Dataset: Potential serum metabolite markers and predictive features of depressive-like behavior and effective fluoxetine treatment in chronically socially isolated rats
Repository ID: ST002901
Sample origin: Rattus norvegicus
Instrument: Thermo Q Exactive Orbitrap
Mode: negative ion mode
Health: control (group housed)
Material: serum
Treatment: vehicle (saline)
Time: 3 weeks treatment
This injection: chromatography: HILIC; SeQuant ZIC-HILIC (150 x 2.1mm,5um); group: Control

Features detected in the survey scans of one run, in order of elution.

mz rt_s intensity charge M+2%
342.1892 996 7.3e4 - -
303.2327 996 1.2e4 - -
112.0417 996 1.2e4 - -
121.0421 996 1.1e4 - -
189.1252 999 3.6e5 - -
126.9372 999 3.0e5 - -
236.0655 999 1.4e5 - -
253.0556 999 8.9e4 - -
280.0914 999 7.1e4 - -
169.0760 999 5.5e4 - -
151.0523 999 4.2e4 - -
348.1413 999 3.6e4 - -
101.0254 1003 3.3e5 - -
174.0028 1003 2.2e5 - -
335.1573 1003 5.2e4 - -
157.8729 1003 4.6e4 - -
185.0130 1003 3.5e4 - -
187.9426 1003 2.3e4 - -
568.3612 1003 1.0e4 - -
219.1354 1006 1.5e5 - -
155.8753 1006 1.1e5 - -
242.0521 1006 2.4e4 - -
239.0401 1006 1.3e4 - -
257.1118 1009 2.8e4 - -
164.9483 1009 1.2e4 - -
136.0527 1009 1.0e4 - -
119.0264 1009 8.5e3 - -
123.0628 1009 8.3e3 - -
215.0105 1009 8.1e3 - -
153.0316 1009 8.0e3 - -
291.0284 1012 5.1e5 1 4
129.0570 1012 4.4e5 - -
126.9372 1012 4.2e5 - -
213.0862 1012 4.0e5 - -
61.9883 1012 3.7e5 - -
135.0312 1012 2.9e5 1 -
391.1286 1012 2.6e5 1 13
153.1135 1012 2.4e5 - -
129.9769 1012 1.4e5 - -
332.0317 1012 1.4e5 - -
115.0414 1012 1.1e5 1 -
293.1758 1012 1.0e5 1 -
147.0310 1012 9.2e4 - -
313.1857 1012 8.9e4 - -
280.9995 1012 8.5e4 - -
432.1317 1012 8.3e4 - -
277.1402 1012 7.6e4 - -
133.0155 1012 6.7e4 - -
191.1045 1012 6.5e4 - -
146.0965 1012 5.7e4 - -
281.0728 1012 5.0e4 - -
241.0865 1012 5.0e4 - -
140.9873 1012 4.9e4 - -
232.1307 1012 4.8e4 - -
325.1617 1012 4.5e4 - -
491.2289 1012 4.4e4 - -
230.0759 1012 4.2e4 - -
176.0572 1012 4.2e4 - -
459.1159 1012 4.0e4 - -
275.0559 1012 3.8e4 - -
259.0783 1012 3.6e4 - -
381.0994 1012 3.4e4 - -
245.0229 1012 3.1e4 - -
532.2316 1012 3.1e4 - -
289.0330 1012 3.0e4 - -
282.9966 1012 2.7e4 - -
104.9550 1012 2.6e4 - -
247.1301 1012 2.5e4 - -
203.0575 1012 2.4e4 - -
290.0312 1012 2.4e4 - -
286.0261 1012 2.3e4 - -
133.0519 1012 2.2e4 - -
144.0313 1012 1.9e4 - -
201.0339 1012 1.9e4 - -
335.0546 1012 1.5e4 - -
234.9944 1012 1.5e4 - -
196.0550 1012 1.4e4 - -
230.9971 1012 1.4e4 - -
527.1029 1012 1.3e4 - -
172.0989 1012 1.3e4 - -
338.1972 1012 1.1e4 - -
272.9681 1012 1.0e4 - -
175.0257 1012 8.4e3 - -
128.9343 1016 2.8e5 1 -
307.1510 1016 1.7e5 1 -
180.9740 1016 4.9e4 - -
244.1667 1016 3.8e4 - -
359.0160 1016 2.7e4 - -
89.0075 1016 1.8e4 - -
85.0299 1016 1.2e4 - -
375.1384 1016 1.2e4 - -
140.0113 1016 9.8e3 - -
221.1551 1016 9.7e3 - -
187.1096 1016 8.5e3 - -
102.9579 1019 9.1e4 - -
172.9586 1019 7.0e4 - -
217.1197 1019 3.5e4 - -
218.9638 1019 3.5e4 - -
154.9486 1019 2.3e4 - -
349.0602 1019 2.0e4 - -
74.0249 1019 1.8e4 - -
112.9904 1019 1.6e4 - -
158.0469 1019 1.3e4 - -
154.9973 1019 1.1e4 - -
115.0050 1019 1.1e4 - -
132.8691 1022 2.2e5 - -
213.9111 1022 2.6e4 - -
136.0415 1022 2.1e4 - -
230.1512 1022 9.9e3 - -
208.9351 1022 8.7e3 - -
61.9882 1026 3.7e5 - -
231.9319 1026 1.5e5 - -
290.1721 1026 3.0e4 - -
229.9527 1026 2.7e4 - -
262.9894 1026 2.4e4 - -
186.0463 1026 2.2e4 - -
202.0422 1026 1.9e4 - -
220.0079 1026 1.3e4 - -
130.9848 1026 1.2e4 - -
178.9784 1026 9.1e3 - -
269.0877 1029 1.5e5 1 -
89.0018 1029 5.8e4 - -
324.0925 1029 4.6e4 - -
89.0357 1029 4.3e4 - -
185.0131 1029 4.0e4 - -
211.9141 1029 3.8e4 - -
187.0088 1029 1.2e4 - -
240.9469 1029 1.2e4 - -
199.0231 1029 1.0e4 - -
87.0207 1029 8.9e3 - -
121.0057 1029 8.9e3 - -
160.0625 1029 8.6e3 - -
202.1204 1032 1.9e5 - -
232.9320 1032 1.7e4 - -
224.0781 1032 1.3e4 - -
101.0254 1036 4.3e5 - -
157.0128 1036 2.9e5 1 2
277.0127 1036 2.4e5 1 -
71.0139 1036 1.1e5 - -
199.0707 1036 1.0e5 - -
221.0127 1036 8.2e4 - -
187.0427 1036 8.2e4 - -
318.0159 1036 7.3e4 - -
266.9838 1036 4.8e4 - -
96.9704 1036 4.6e4 - -
115.0162 1036 2.4e4 - -
189.0419 1036 2.2e4 - -
345.0003 1036 2.2e4 - -
173.1304 1036 2.0e4 - -
196.9211 1036 1.4e4 - -
256.9553 1036 1.3e4 - -
275.0334 1036 1.2e4 - -
267.0720 1036 1.2e4 - -
86.0253 1036 1.0e4 - -
236.1057 1036 9.6e3 - -
125.0369 1036 9.4e3 - -
214.0341 1036 8.6e3 - -
164.0363 1036 8.5e3 - -
233.1508 1039 1.5e5 - -
288.1199 1039 3.1e4 - -
73.0296 1039 2.5e4 - -
293.1353 1039 2.5e4 - -
268.9807 1039 1.3e4 - -
140.0113 1039 1.0e4 - -
185.0827 1039 9.9e3 - -
112.0055 1039 8.9e3 - -
251.0774 1042 4.7e4 - -
332.1463 1042 4.1e4 - -
261.0661 1042 2.5e4 - -
242.1150 1042 1.8e4 - -
127.0036 1042 9.5e3 - -
204.0485 1042 8.4e3 - -
201.0388 1045 2.3e5 - -
224.9998 1045 3.4e4 - -
360.9740 1045 1.1e4 - -
129.0570 1049 4.0e5 - -
89.0279 1049 2.7e5 - -
118.0605 1049 1.0e4 - -
165.9069 1049 9.4e3 - -
118.9054 1052 1.9e5 - -
146.9842 1052 5.8e4 - -
129.0206 1052 2.7e4 - -
211.0842 1052 1.8e4 - -
159.0309 1052 1.1e4 - -
384.9354 1052 9.8e3 - -
326.9033 1052 9.4e3 - -
177.0129 1052 8.3e3 - -
89.0346 1055 6.0e4 - -
116.9084 1058 2.3e5 - -
160.8430 1058 1.6e5 - -
241.9164 1058 8.2e3 - -
126.9372 1062 4.4e5 - -
132.8691 1062 4.3e5 - -
101.0254 1062 3.8e5 - -
128.9342 1062 2.9e5 - -
215.0334 1062 5.3e4 - -
217.0302 1062 2.0e4 - -
219.0149 1062 1.1e4 - -
61.9882 1065 5.1e5 - -
174.0028 1065 3.1e5 - -
161.0942 1065 1.3e5 - -
145.0518 1065 4.5e4 - -
111.0102 1065 1.3e4 - -
580.7801 1065 1.0e4 - -
89.0156 1068 5.0e4 - -
101.0254 1075 3.3e5 - -
61.9883 1078 5.1e5 - -
89.0026 1078 7.1e4 - -
293.1353 1078 5.3e4 - -
324.9239 1078 1.9e4 - -
77.0156 1078 1.1e4 - -
368.9502 1078 1.0e4 - -
378.2412 1078 9.8e3 - -
242.9435 1082 1.1e4 - -
166.0519 1082 9.7e3 - -
308.9962 1082 9.3e3 - -
631.3056 1082 8.9e3 - -
146.9398 1085 3.3e5 - -
118.9054 1085 2.4e5 - -
116.9085 1085 2.2e5 - -
242.0521 1085 3.9e4 - -
160.8979 1085 3.8e4 - -
306.9992 1085 1.6e4 - -
340.9601 1085 1.5e4 - -
175.9604 1085 1.0e4 - -
165.0314 1085 9.8e3 - -
126.9372 1088 4.7e5 - -
129.0570 1088 4.3e5 - -
128.9343 1088 3.1e5 - -
187.1096 1088 1.6e5 - -
73.9707 1088 1.2e5 - -
375.1384 1088 9.4e4 - -
89.0473 1088 8.2e4 - -
230.1261 1088 6.3e4 - -
315.1654 1088 3.9e4 - -
140.9873 1088 3.7e4 - -
162.8950 1088 3.7e4 - -
243.9680 1088 2.7e4 - -
419.1653 1088 2.3e4 - -
365.1094 1088 2.0e4 - -
407.0756 1088 1.9e4 - -
316.9477 1088 1.9e4 - -
443.1260 1088 1.4e4 - -
487.1522 1088 1.3e4 - -
101.9822 1088 9.6e3 - -
114.9354 1088 8.8e3 - -
173.1191 1088 8.4e3 - -
75.0090 1092 3.7e5 - -
71.0139 1092 1.1e5 - -
129.0207 1092 2.9e4 - -
115.0221 1092 2.0e4 - -
118.9054 1095 2.1e5 - -
157.0879 1095 1.2e4 - -
82.9465 1098 2.5e4 - -
235.9539 1098 8.5e3 - -
89.0340 1102 4.6e4 - -
86.0002 1105 1.4e5 - -
246.1460 1105 2.9e4 - -
94.9815 1105 9.6e3 - -
159.8705 1108 2.6e4 - -
116.9085 1112 2.1e5 - -
89.0019 1112 6.6e4 - -
72.9932 1112 3.3e4 - -
197.9638 1112 2.2e4 - -
202.1205 1112 1.8e4 - -
233.1550 1112 1.2e4 - -
630.8023 1112 1.2e4 - -
176.8441 1112 9.3e3 - -
178.8161 1112 8.6e3 - -
163.0411 1115 8.3e3 - -
132.8691 1118 4.9e5 - -
89.0475 1118 8.0e4 - -
89.0157 1118 5.2e4 - -
89.0370 1118 2.1e4 - -
63.9926 1118 1.0e4 - -
165.9068 1118 8.7e3 - -
126.9373 1121 4.3e5 - -
159.8797 1121 2.5e4 - -
337.0129 1121 1.2e4 - -
182.8973 1121 9.6e3 - -
61.9883 1125 5.0e5 - -
75.0090 1125 3.5e5 - -
160.8430 1125 3.3e5 - -
248.9606 1125 3.5e4 - -
273.1568 1125 2.0e4 - -
112.9911 1125 1.5e4 - -
238.9320 1125 1.5e4 - -
129.9375 1125 1.2e4 - -
368.9499 1125 8.9e3 - -
306.9191 1125 8.6e3 - -
580.2783 1128 8.6e3 - -
112.0055 1131 8.6e3 - -
302.9419 1134 1.3e4 - -
88.0412 1134 9.6e3 - -
405.0002 1134 8.8e3 - -
89.0073 1138 1.4e4 - -
77.0156 1138 1.2e4 - -
247.8717 1138 9.2e3 - -
292.9866 1141 1.7e4 - -
129.0571 1144 4.2e5 - -
116.9085 1144 2.7e5 - -
73.9708 1144 1.2e5 - -
145.0518 1144 4.5e4 - -
128.0543 1144 1.4e4 - -
170.9453 1144 1.1e4 - -
132.8691 1148 4.1e5 - -
75.0090 1148 3.8e5 - -
101.0255 1148 3.5e5 - -
137.0256 1148 7.7e4 - -
92.0076 1148 7.2e4 - -
94.9257 1148 2.3e4 - -
315.2038 1148 1.6e4 - -
238.9499 1148 1.4e4 - -
175.0063 1148 1.1e4 - -
199.0233 1148 8.9e3 - -
61.9883 1151 3.9e5 - -
89.0343 1151 4.1e4 - -
273.1570 1151 2.0e4 - -
192.9334 1151 1.2e4 - -
186.9237 1151 9.1e3 - -
187.0088 1151 8.7e3 - -
278.9806 1151 8.5e3 - -
232.9756 1154 2.6e4 - -
269.0255 1154 1.5e4 - -
77.0156 1154 1.3e4 - -
173.1191 1154 1.0e4 - -
346.9680 1154 9.3e3 - -
128.9343 1158 3.2e5 - -
118.9054 1158 2.3e5 - -
89.0474 1158 7.5e4 - -
89.0020 1158 5.3e4 - -
272.0889 1158 8.6e3 - -
151.0524 1158 8.1e3 - -
71.0139 1161 9.0e4 - -
112.9903 1161 1.8e4 - -
127.9406 1161 1.3e4 - -
165.0567 1161 1.2e4 - -
89.0163 1164 3.8e4 - -
129.0207 1164 3.1e4 - -
148.9811 1164 2.2e4 - -
192.9895 1164 1.2e4 - -
75.9666 1164 8.5e3 - -
360.9742 1167 1.1e4 - -
128.9343 1171 2.9e5 - -
61.9883 1181 4.4e5 - -
101.0254 1181 3.0e5 - -
77.0156 1181 1.1e4 - -
116.0447 1181 9.8e3 - -
91.0293 1184 2.6e5 - -
80.9172 1184 1.0e4 - -
146.0260 1184 8.9e3 - -
126.9372 1187 4.3e5 - -
129.0571 1187 4.0e5 - -
89.0223 1187 3.4e5 - -
116.9085 1187 2.3e5 - -
103.9532 1187 1.1e4 - -
141.0570 1187 8.6e3 - -
75.0090 1190 3.6e5 - -
89.0476 1190 7.8e4 - -
94.0395 1190 9.8e3 - -
161.0274 1190 8.6e3 - -
132.8691 1194 3.7e5 - -
77.0154 1197 1.3e4 - -
263.0085 1200 4.0e4 - -
174.9489 1200 2.5e4 - -
318.9070 1200 1.9e4 - -
354.9570 1200 1.8e4 - -
310.9310 1200 1.5e4 - -
185.0828 1200 9.7e3 - -
61.9883 1204 4.2e5 - -
218.9827 1204 2.5e5 1 -
89.0338 1204 5.1e4 - -
286.9696 1204 4.8e4 - -
320.8863 1204 4.3e4 - -
174.9634 1204 2.4e4 - -
372.9015 1204 1.6e4 - -
460.9536 1204 1.3e4 - -
182.9467 1204 1.1e4 - -
150.9552 1204 9.4e3 - -
434.8718 1204 9.2e3 - -
118.9675 1207 1.0e5 - -
304.9140 1207 9.0e4 1 -
188.9725 1207 8.9e4 1 -
416.9277 1207 1.9e4 - -
135.0771 1207 1.7e4 - -
172.9775 1207 1.2e4 - -
199.8875 1207 9.7e3 - -
232.9983 1207 9.6e3 - -
142.9543 1207 8.8e3 - -
177.9531 1207 8.5e3 - -
146.9624 1210 4.3e5 1 1
132.8691 1210 4.1e5 - -
75.0090 1210 3.6e5 - -
160.8431 1210 3.5e5 - -
86.0002 1210 1.3e5 - -
178.9499 1210 1.0e5 - -
164.9282 1210 4.3e4 - -
127.0162 1210 4.0e4 - -
174.9649 1210 3.1e4 - -
174.9505 1210 2.4e4 - -
